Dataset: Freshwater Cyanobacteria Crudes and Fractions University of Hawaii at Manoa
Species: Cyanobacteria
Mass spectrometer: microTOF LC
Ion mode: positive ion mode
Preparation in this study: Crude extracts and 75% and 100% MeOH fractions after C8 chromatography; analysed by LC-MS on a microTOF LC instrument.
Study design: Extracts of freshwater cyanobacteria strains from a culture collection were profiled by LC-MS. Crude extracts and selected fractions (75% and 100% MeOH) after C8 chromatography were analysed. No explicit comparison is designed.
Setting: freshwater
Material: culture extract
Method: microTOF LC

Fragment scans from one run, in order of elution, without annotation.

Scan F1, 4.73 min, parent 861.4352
Mass;norm. int. (%)
211.0924;15
411.3838;16
430.1992;21
551.7471;15
580.0410;16
616.2054;19
684.7456;15
701.6582;18
709.7017;22
861.4396;100

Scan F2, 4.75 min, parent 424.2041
Mass;norm. int. (%)
262.9410;27
269.9301;31
272.8915;28
291.8591;25
300.9973;25
307.1570;24
313.2166;25
331.2190;100
347.6833;28
364.0848;27

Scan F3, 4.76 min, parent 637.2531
Mass;norm. int. (%)
282.9931;24
335.1868;63
353.2019;32
371.2067;24
409.2206;18
522.1631;18
534.7653;18
619.2496;34
620.2313;18
635.2338;100

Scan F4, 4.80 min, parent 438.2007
Mass;norm. int. (%)
227.0559;48
263.1213;38
274.8959;29
304.1003;100
313.2025;47
322.8760;38
331.2167;29
343.1773;54
344.1472;36
350.2076;32

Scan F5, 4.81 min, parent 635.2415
Mass;norm. int. (%)
335.1909;18
353.2027;32
371.2127;37
393.3683;17
394.0134;18
509.7975;18
553.8118;16
566.4275;16
599.2261;19
635.2404;100

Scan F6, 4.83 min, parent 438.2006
Mass;norm. int. (%)
209.0598;20
223.0752;37
228.0630;29
245.0743;33
304.1009;100
307.1596;30
325.1708;41
343.1878;26
344.1532;59
345.1510;19

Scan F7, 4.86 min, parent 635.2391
Mass;norm. int. (%)
183.9978;16
264.9725;23
303.9277;17
353.1963;27
362.1292;18
442.7976;20
445.0944;19
565.5630;18
587.2637;17
635.2361;100

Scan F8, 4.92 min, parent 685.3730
Mass;norm. int. (%)
197.0798;4
415.1500;6
417.1079;5
470.8887;4
482.7619;4
511.2916;17
512.2845;5
541.7012;4
667.3747;7
685.3761;100

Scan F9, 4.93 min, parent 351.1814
Mass;norm. int. (%)
147.0374;27
177.0248;28
195.0330;25
213.0447;62
214.0585;24
231.0583;100
247.0345;23
249.0658;29
293.0603;22
309.2430;23

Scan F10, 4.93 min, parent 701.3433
Mass;norm. int. (%)
231.0473;26
250.0655;17
431.1199;81
432.1216;18
449.1270;19
482.1598;18
521.2604;26
683.3266;18
699.3690;19
701.3383;100

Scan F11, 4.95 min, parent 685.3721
Mass;norm. int. (%)
277.2260;3
309.2372;6
415.1572;16
431.1150;3
475.4923;4
511.2729;5
545.4316;4
644.0037;3
667.3604;7
685.3763;100

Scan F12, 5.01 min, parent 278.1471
Mass;norm. int. (%)
169.9411;20
180.8896;24
190.0650;19
198.9275;26
200.9284;20
228.9303;22
234.9498;100
236.9483;38
249.1591;19
252.9566;22

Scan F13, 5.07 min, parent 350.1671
Mass;norm. int. (%)
206.8811;25
213.0436;69
231.0535;28
232.8822;21
249.0656;24
263.8796;26
272.1270;63
307.1554;54
325.1722;69
343.1783;100

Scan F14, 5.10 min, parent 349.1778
Mass;norm. int. (%)
213.0428;14
231.0581;31
249.0652;15
269.1413;15
272.1334;52
307.1599;35
325.1690;81
326.1710;24
343.1810;100
344.1782;23

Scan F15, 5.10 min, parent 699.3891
Mass;norm. int. (%)
235.1978;3
245.1327;3
429.1747;9
431.1188;5
493.2832;2
511.2849;17
512.2815;5
681.3788;6
682.3901;3
699.3912;100

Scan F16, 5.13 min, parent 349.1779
Mass;norm. int. (%)
213.0362;22
223.2086;22
227.0586;26
245.0786;20
255.0900;27
272.1316;30
307.1598;37
325.1693;36
343.1794;100
344.1975;24

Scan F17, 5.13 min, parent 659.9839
Mass;norm. int. (%)
227.1272;85
228.1325;18
231.1249;35
245.1358;92
246.1387;34
251.2007;19
309.2433;100
310.2483;21
479.3387;91
481.3133;85

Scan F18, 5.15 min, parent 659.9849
Mass;norm. int. (%)
227.1266;29
245.1388;85
251.2059;19
309.2433;100
325.2399;40
364.1578;18
453.2679;18
479.3385;44
480.3381;24
481.3166;33

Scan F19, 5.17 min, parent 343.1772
Mass;norm. int. (%)
179.0681;13
217.1485;19
223.2086;13
307.1574;35
308.1504;15
311.2120;12
325.1701;100
326.1799;22
328.3594;15
329.7007;11

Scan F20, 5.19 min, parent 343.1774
Mass;norm. int. (%)
193.9424;25
203.0665;17
223.0467;16
227.0918;17
235.8978;17
296.9449;17
307.1567;38
325.1651;100
326.1779;22
343.1804;78

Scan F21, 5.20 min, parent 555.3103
Mass;norm. int. (%)
283.8991;3
313.1199;3
335.8638;4
344.3513;3
345.8671;3
408.1321;4
448.8409;4
450.7201;3
511.8001;3
555.3101;100

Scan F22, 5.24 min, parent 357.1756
Mass;norm. int. (%)
227.0577;33
245.0708;27
261.1475;14
263.0818;28
272.1295;23
294.9182;17
307.1562;78
325.1665;77
343.1808;100
344.1787;20

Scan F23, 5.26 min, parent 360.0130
Mass;norm. int. (%)
209.0504;48
227.0547;42
245.0673;30
263.0818;23
272.1300;40
307.1561;35
325.1687;77
326.1733;18
343.1797;100
344.1815;18

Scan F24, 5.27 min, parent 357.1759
Mass;norm. int. (%)
227.0576;43
245.0699;60
255.0976;16
263.0820;26
272.1290;39
307.1584;50
325.1675;100
326.1750;26
343.1770;95
344.1796;16

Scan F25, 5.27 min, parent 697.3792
Mass;norm. int. (%)
343.1781;2
429.1678;11
431.5091;2
445.1242;2
497.2105;2
509.2727;8
510.2595;4
536.3254;3
659.7522;2
697.3741;100

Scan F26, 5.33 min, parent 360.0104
Mass;norm. int. (%)
245.0708;38
263.0699;24
272.1285;31
287.3573;22
290.8952;31
325.1695;52
329.8932;20
343.1765;100
344.1781;24
345.1963;19

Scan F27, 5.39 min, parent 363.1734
Mass;norm. int. (%)
169.0200;65
227.0671;100
238.8638;85
275.8691;71
277.8631;56
283.0620;60
292.9164;54
309.7115;54
320.9124;52
343.1740;79

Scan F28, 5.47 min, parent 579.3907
Mass;norm. int. (%)
291.1629;51
292.1684;9
309.1739;100
310.1755;17
311.1717;4
327.1847;54
328.1881;13
345.1983;9

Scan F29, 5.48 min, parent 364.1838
Mass;norm. int. (%)
202.9484;21
227.0594;19
243.1188;33
274.9276;20
292.8619;22
305.1328;21
325.1630;51
326.1648;24
327.1725;22
343.1805;100

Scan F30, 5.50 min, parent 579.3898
Mass;norm. int. (%)
291.1679;25
292.1641;18
296.2534;12
309.1763;100
327.1820;51
328.1928;13
345.1897;14
353.2585;14
443.0631;13
462.3104;13

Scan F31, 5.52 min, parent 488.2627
Mass;norm. int. (%)
259.8669;29
307.1633;97
325.1664;100
343.1764;74
344.1539;27
353.6517;40
397.8439;27
446.8480;33
470.7473;26
479.2686;39

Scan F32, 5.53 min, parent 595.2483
Mass;norm. int. (%)
264.9702;21
282.9842;29
295.1860;10
300.9907;16
315.9689;11
331.2130;27
346.1398;9
369.2216;12
585.0721;10
595.2440;100

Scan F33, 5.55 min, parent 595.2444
Mass;norm. int. (%)
246.9659;9
264.9702;21
282.9800;24
295.1974;5
300.9903;20
331.2133;12
332.2130;5
357.0182;6
387.2375;6
595.2421;100

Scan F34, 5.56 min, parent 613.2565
Mass;norm. int. (%)
297.8794;32
300.9875;30
360.9293;27
438.3288;34
439.0899;29
457.0895;39
492.5310;30
504.7582;28
595.2436;100
596.6156;28

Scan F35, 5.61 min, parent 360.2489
Mass;norm. int. (%)
209.0506;15
224.8783;17
225.0886;15
235.0957;15
245.0808;23
319.8902;15
331.2172;25
338.8611;17
342.3198;15
360.2495;100

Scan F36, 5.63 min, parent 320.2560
Mass;norm. int. (%)
188.9067;84
218.8776;88
236.8975;77
237.0611;72
242.9399;74
254.9622;100
273.9034;88
290.8907;74
310.8906;86
318.2392;95

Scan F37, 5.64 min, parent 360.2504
Mass;norm. int. (%)
217.0635;12
219.0191;12
227.0534;13
251.9035;13
262.9254;14
263.9210;18
285.1571;12
332.8914;15
337.1903;13
360.2464;100

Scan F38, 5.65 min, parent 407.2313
Mass;norm. int. (%)
232.9309;17
243.1344;17
268.8838;18
289.1406;19
307.1595;76
325.1669;75
326.1730;37
327.1760;25
343.1749;100
344.2062;17

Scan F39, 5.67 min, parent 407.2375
Mass;norm. int. (%)
213.0790;8
215.0863;9
307.1609;25
308.1601;9
309.1864;8
325.1671;100
326.1638;13
343.1770;74
344.1820;12
359.2479;10

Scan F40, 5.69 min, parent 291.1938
Mass;norm. int. (%)
212.9580;8
219.9256;9
224.9261;10
226.0460;10
236.0741;10
240.8976;13
247.2410;9
255.2125;8
260.9058;9
291.1929;100

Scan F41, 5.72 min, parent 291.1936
Mass;norm. int. (%)
197.0172;19
197.8914;19
231.9008;20
240.9470;27
244.9112;25
260.9367;27
262.9226;20
266.9119;21
269.9196;20
291.1911;100

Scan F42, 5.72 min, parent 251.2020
Mass;norm. int. (%)
209.1151;18
215.0375;70
216.0388;40
219.0474;34
221.9248;37
230.9408;27
233.2034;27
235.9946;100
237.0058;37
237.9915;68

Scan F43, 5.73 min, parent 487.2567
Mass;norm. int. (%)
112.0342;24
238.8835;25
250.1865;21
292.9055;23
321.0541;21
325.1664;100
343.1797;45
352.1429;28
442.8245;27
485.2863;33

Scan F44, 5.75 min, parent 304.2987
Mass;norm. int. (%)
196.9009;14
212.2364;43
225.0600;13
225.8640;17
236.9465;17
260.9676;21
261.9055;29
267.9439;14
273.9034;24
304.3007;100

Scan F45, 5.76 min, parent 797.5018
Mass;norm. int. (%)
402.9972;26
482.8040;24
593.2261;32
611.6252;30
739.6445;28
753.9598;26
793.4368;27
795.3479;25
795.4863;60
797.4989;100

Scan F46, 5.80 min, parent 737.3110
Mass;norm. int. (%)
235.0468;43
313.2779;36
468.7057;20
499.0731;27
539.6854;35
577.2231;30
606.2297;33
637.0768;23
692.7712;22
737.3090;100

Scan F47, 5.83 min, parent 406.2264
Mass;norm. int. (%)
252.9466;12
289.1812;9
307.1599;22
308.1721;12
309.2293;11
325.1723;73
326.1676;12
343.1754;100
344.1743;11
348.1827;9

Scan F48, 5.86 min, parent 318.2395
Mass;norm. int. (%)
208.8847;37
215.8889;30
223.9284;27
232.9309;30
246.1197;22
249.9446;24
274.9276;20
275.9009;38
276.9077;22
318.2379;100

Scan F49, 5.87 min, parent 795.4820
Mass;norm. int. (%)
313.2594;12
495.1233;26
527.2850;17
577.2357;22
642.8015;11
737.3060;11
749.3392;13
751.3206;32
752.3463;12
795.4857;100

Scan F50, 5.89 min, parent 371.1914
Mass;norm. int. (%)
209.0506;21
227.0583;29
227.1303;22
245.0704;89
263.0756;30
286.1442;53
330.2450;21
335.1885;28
353.1996;100
354.2045;22

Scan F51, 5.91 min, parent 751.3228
Mass;norm. int. (%)
231.0603;9
240.9668;8
249.0626;8
264.9742;8
522.3704;13
525.3073;8
577.2379;42
578.2274;18
595.2481;10
751.3194;100

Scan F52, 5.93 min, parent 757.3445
Mass;norm. int. (%)
250.0655;14
309.2467;18
313.2792;20
325.2402;17
501.0966;13
533.6751;14
583.2356;17
584.2587;18
609.3762;15
757.3463;100

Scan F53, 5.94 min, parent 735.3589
Mass;norm. int. (%)
197.0798;10
271.1148;18
309.2293;10
323.0145;11
509.3402;100
510.3430;52
511.3055;11
577.2327;11
579.2723;12
735.3517;28

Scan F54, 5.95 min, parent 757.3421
Mass;norm. int. (%)
147.1070;10
288.9994;10
310.2502;14
313.2638;12
488.3524;10
539.2977;15
575.4647;12
583.2523;46
584.2455;15
757.3417;100

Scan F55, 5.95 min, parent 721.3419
Mass;norm. int. (%)
209.1059;24
317.8527;20
342.2018;25
381.1257;29
465.0970;24
495.3311;100
515.6289;20
577.2221;26
579.2786;22
625.1465;21

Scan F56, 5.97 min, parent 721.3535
Mass;norm. int. (%)
183.0652;31
264.9751;21
269.3125;19
287.0764;18
313.2666;49
449.5435;19
495.3235;100
496.3202;39
545.1935;21
625.2263;19

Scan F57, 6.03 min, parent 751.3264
Mass;norm. int. (%)
213.0451;11
264.9659;10
282.9741;11
285.1199;13
313.2697;14
523.3566;100
524.3599;25
577.2335;39
749.3716;18
751.3224;80

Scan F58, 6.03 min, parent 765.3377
Mass;norm. int. (%)
227.0589;12
245.0687;14
282.9867;18
300.9931;11
509.0984;11
577.2310;26
578.2346;11
595.2418;20
723.3245;12
765.3360;100

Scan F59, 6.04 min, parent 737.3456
Mass;norm. int. (%)
253.1090;11
282.9802;15
309.2453;11
313.2727;12
509.3365;100
510.3417;32
577.2330;21
595.2419;13
735.3638;21
737.3450;67

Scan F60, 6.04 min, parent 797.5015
Mass;norm. int. (%)
332.2014;14
511.2956;20
577.2167;18
578.2498;15
752.3156;16
753.3223;45
794.4803;18
795.3290;23
795.4891;88
797.5029;100

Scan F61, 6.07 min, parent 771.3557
Mass;norm. int. (%)
233.0738;11
282.9887;11
309.2379;10
475.3117;10
517.0663;10
583.2513;36
584.2601;20
767.3426;12
768.3452;12
771.3619;100

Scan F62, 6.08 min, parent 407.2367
Mass;norm. int. (%)
213.0790;11
291.1593;12
307.1552;48
309.1640;16
325.1678;100
326.1767;20
327.1964;11
341.1501;11
343.1766;52
361.1828;13

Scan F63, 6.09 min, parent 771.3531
Mass;norm. int. (%)
313.2703;7
325.2322;6
513.1133;7
515.1115;6
539.2981;6
583.2483;37
767.3581;13
768.3325;6
769.3262;14
771.3525;100

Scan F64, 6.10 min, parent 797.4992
Mass;norm. int. (%)
240.1561;8
527.2872;15
528.2811;11
577.2315;10
752.3340;10
753.3148;14
755.3142;8
794.3661;11
795.4909;29
797.5002;100

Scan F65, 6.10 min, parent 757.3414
Mass;norm. int. (%)
309.2333;16
314.2779;16
325.2376;14
511.2984;16
527.0983;17
583.2469;29
652.6979;15
751.3281;33
752.3556;18
757.3376;100

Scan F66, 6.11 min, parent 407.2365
Mass;norm. int. (%)
263.1200;9
307.1571;38
308.1590;12
309.1698;11
321.8999;7
325.1678;100
326.1550;10
327.1693;13
343.1782;88
344.1722;15

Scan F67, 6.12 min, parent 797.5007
Mass;norm. int. (%)
398.2509;9
511.2944;11
525.2670;5
527.2856;7
751.3311;8
752.3270;12
753.3212;8
794.4808;7
795.4824;19
797.5004;100

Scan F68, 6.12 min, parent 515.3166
Mass;norm. int. (%)
195.0804;5
229.1039;6
260.9059;5
405.2013;6
429.0894;5
433.7765;6
445.1751;5
495.3077;5
509.0063;5
515.3133;100

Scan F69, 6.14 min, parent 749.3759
Mass;norm. int. (%)
285.1315;8
313.2778;8
493.1356;4
511.1494;9
521.3526;7
523.3572;100
524.3589;38
525.3619;10
577.2390;7
749.3742;19

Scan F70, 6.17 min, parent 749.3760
Mass;norm. int. (%)
211.0956;10
285.1304;9
511.1376;5
522.3403;8
523.3564;100
524.3626;19
525.3637;9
579.2708;4
731.3655;4
749.3736;23

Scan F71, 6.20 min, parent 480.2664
Mass;norm. int. (%)
291.1631;32
309.1760;47
327.1783;41
336.1515;100
336.6513;25
337.1576;20
345.6503;19
381.2253;19
462.2544;68
462.7553;28

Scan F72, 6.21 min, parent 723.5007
Mass;norm. int. (%)
245.1420;7
257.1273;7
313.2756;9
469.4046;7
483.3651;11
495.3607;27
543.4395;10
561.4488;100
562.4550;45
563.4583;9

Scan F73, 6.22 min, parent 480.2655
Mass;norm. int. (%)
291.1634;64
309.1766;79
310.1781;33
327.1830;45
336.1525;100
336.6516;51
345.1560;47
462.2551;81
462.7584;50
463.2563;34

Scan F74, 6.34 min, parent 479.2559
Mass;norm. int. (%)
263.1320;11
307.1552;28
308.1642;18
309.2382;18
325.1680;92
327.1757;17
343.1776;100
344.1479;59
344.6512;28
389.2199;21

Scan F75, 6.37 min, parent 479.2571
Mass;norm. int. (%)
263.1274;9
307.1588;49
309.2372;9
325.1683;78
326.1670;14
343.1788;100
344.1585;43
344.6537;15
389.2275;12
470.2493;14

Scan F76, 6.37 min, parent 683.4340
Mass;norm. int. (%)
199.0894;1
271.1568;1
344.1503;2
476.7721;1
491.2728;1
521.7700;1
584.8256;1
597.3204;2
608.7593;1
683.4331;100

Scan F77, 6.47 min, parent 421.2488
Mass;norm. int. (%)
282.1618;11
295.2090;13
333.1745;10
335.1910;31
340.7883;10
343.1697;22
353.1989;37
354.1993;15
371.2116;26
419.2762;100

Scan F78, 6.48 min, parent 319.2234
Mass;norm. int. (%)
194.9647;15
206.8812;13
228.9882;12
233.9048;13
241.9276;13
242.8903;11
285.9004;19
296.9071;12
299.8961;13
319.2192;100

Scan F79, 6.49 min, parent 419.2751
Mass;norm. int. (%)
274.8326;3
293.1294;7
313.0565;4
338.8611;4
353.1966;8
354.2012;5
371.2137;12
398.2382;4
398.7345;4
419.2757;100

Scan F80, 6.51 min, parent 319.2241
Mass;norm. int. (%)
201.0821;81
242.9300;97
258.9327;71
260.8853;68
295.2010;77
297.0549;90
299.0688;87
313.1990;97
316.1729;100
316.3203;81

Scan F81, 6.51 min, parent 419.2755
Mass;norm. int. (%)
325.1706;3
327.8168;2
329.1223;2
330.2219;4
335.1898;4
338.7204;2
353.2051;10
368.7583;2
371.2027;14
419.2773;100

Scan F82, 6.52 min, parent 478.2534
Mass;norm. int. (%)
223.2030;16
307.1551;54
316.1276;16
325.1732;78
326.1779;19
343.1793;100
344.1512;32
344.6525;25
345.1600;25
397.2181;23

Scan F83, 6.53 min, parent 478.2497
Mass;norm. int. (%)
177.0862;11
251.2066;15
263.1253;12
307.1547;31
325.1667;44
343.1794;63
344.1541;100
353.1633;13
397.2263;13
478.2449;13

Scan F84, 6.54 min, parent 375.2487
Mass;norm. int. (%)
261.8849;15
285.1679;13
285.8788;14
297.9895;18
318.0887;16
333.8691;17
347.3744;18
353.1964;17
354.9371;16
375.2484;100

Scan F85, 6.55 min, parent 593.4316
Mass;norm. int. (%)
282.0976;91
337.9348;84
339.3777;84
342.7091;81
356.1375;91
371.8617;91
480.3280;88
483.1682;93
514.1970;84
591.8762;100

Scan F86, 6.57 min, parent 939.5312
Mass;norm. int. (%)
305.1849;6
344.1457;5
478.7556;8
509.2727;9
633.8792;5
671.3270;17
673.3208;5
695.6265;5
778.4635;6
939.5309;100

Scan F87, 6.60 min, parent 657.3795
Mass;norm. int. (%)
239.2383;6
313.2717;4
379.3855;4
401.1321;7
483.3696;14
497.3048;20
498.2952;6
626.6866;4
655.3484;14
657.3788;100

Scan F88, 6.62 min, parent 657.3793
Mass;norm. int. (%)
383.8185;10
401.1464;8
446.8175;10
483.3637;9
484.3740;8
497.3032;24
592.6984;7
623.3628;7
654.4202;13
657.3776;100

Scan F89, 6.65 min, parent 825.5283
Mass;norm. int. (%)
195.0092;20
265.0822;19
309.2406;22
467.5059;19
491.7816;20
514.1970;21
527.2657;22
801.2418;21
823.5161;69
825.5256;100

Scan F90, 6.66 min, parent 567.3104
Mass;norm. int. (%)
281.9799;18
338.9668;19
391.7896;21
440.5070;19
453.3358;20
464.7534;18
485.1319;19
505.3313;20
565.3716;56
567.3107;100

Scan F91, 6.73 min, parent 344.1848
Mass;norm. int. (%)
195.0332;14
213.0411;34
214.0478;16
215.0468;12
231.0527;100
249.0622;35
257.2430;17
275.1497;24
299.9094;12
313.2741;39

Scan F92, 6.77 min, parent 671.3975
Mass;norm. int. (%)
197.0801;2
313.2774;6
314.2726;1
415.1567;6
416.1600;2
431.1287;1
477.3179;1
497.3019;12
498.3035;4
671.3951;100

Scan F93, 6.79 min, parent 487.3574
Mass;norm. int. (%)
233.0963;23
269.0929;23
271.9236;26
299.8962;25
311.0705;24
313.2724;100
325.1940;25
344.6827;41
387.7499;28
469.3539;26

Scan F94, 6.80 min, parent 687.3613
Mass;norm. int. (%)
323.1478;28
419.2302;25
428.8253;26
431.1238;72
432.1231;43
449.1342;46
467.6575;29
565.6086;31
685.4288;32
687.3688;100

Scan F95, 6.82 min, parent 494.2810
Mass;norm. int. (%)
309.1780;63
319.1979;42
336.1473;62
336.6625;81
337.2029;69
350.1669;100
359.1634;56
462.2535;60
476.2708;99
476.7710;90

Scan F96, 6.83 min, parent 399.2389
Mass;norm. int. (%)
269.1318;23
291.1612;99
292.1665;17
309.1724;100
310.1784;35
311.0632;16
313.1935;17
327.1857;89
367.2232;16
381.2780;18

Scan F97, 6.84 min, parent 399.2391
Mass;norm. int. (%)
235.2042;15
264.1343;12
265.8715;12
290.9125;13
291.1636;52
292.1784;14
309.1742;100
310.1803;29
327.1812;63
372.2060;13

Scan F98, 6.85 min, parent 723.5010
Mass;norm. int. (%)
449.3543;7
463.3768;5
469.4032;4
471.4146;5
543.4331;5
561.4467;100
562.4490;36
563.4575;11
723.4941;5

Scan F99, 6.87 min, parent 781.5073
Mass;norm. int. (%)
381.2247;4
381.7316;4
471.2814;2
489.3001;2
511.2849;20
512.2830;7
513.2978;2
778.4938;3
779.4964;3
781.5074;100

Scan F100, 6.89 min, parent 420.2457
Mass;norm. int. (%)
307.1542;33
321.9000;29
324.1570;25
325.1711;51
330.7202;25
343.1797;46
348.1708;26
353.1935;100
371.2170;37
376.6588;34
